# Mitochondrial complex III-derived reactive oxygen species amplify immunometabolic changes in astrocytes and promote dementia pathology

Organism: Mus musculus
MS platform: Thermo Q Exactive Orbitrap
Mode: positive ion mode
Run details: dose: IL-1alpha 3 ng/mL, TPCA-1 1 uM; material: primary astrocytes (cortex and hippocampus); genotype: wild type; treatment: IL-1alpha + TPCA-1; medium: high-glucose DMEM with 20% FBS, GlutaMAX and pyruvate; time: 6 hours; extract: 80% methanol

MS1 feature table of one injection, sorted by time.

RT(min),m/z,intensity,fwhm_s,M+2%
1.80,778.536,3.1e5,11,-
1.80,748.525,2.7e5,10,-
1.80,774.541,2.3e5,12,-
1.80,818.603,2.2e5,10,-
1.80,774.597,2.2e5,12,-
1.80,84.506,2.1e5,12,-
1.80,87.062,2.0e5,11,-
1.80,718.572,1.9e5,11,-
1.80,822.597,1.9e5,8,-
1.80,744.588,1.9e5,11,-
1.80,746.603,1.8e5,12,-
1.80,84.284,1.8e5,11,-
1.80,902.573,1.6e5,13,-
1.80,81.505,1.6e5,11,-
1.80,716.556,1.5e5,11,-
1.80,81.392,1.4e5,12,-
1.80,820.583,1.3e5,11,-
1.80,778.572,1.3e5,12,-
1.80,884.613,1.2e5,8,-
1.80,716.521,1.2e5,8,-
1.80,126.102,1.1e5,17,-
1.80,87.399,9.5e4,10,-
1.80,764.556,9.3e4,8,-
1.80,438.378,9.0e4,15,-
1.80,84.618,8.8e4,12,-
1.80,482.404,8.5e4,16,-
1.80,81.169,8.3e4,10,-
1.80,89.951,8.2e4,10,-
1.80,694.536,8.0e4,13,-
1.80,880.582,8.0e4,10,-
1.80,84.395,7.9e4,10,-
1.80,702.505,7.4e4,12,-
1.80,526.431,6.8e4,16,-
1.80,87.175,6.3e4,7,-
1.80,459.385,5.2e4,9,-
1.80,498.399,4.5e4,8,-
1.82,720.552,4.0e5,12,-
1.82,125.082,2.8e5,114,-
1.82,136.087,2.8e5,18,-
1.82,154.097,2.5e5,12,-
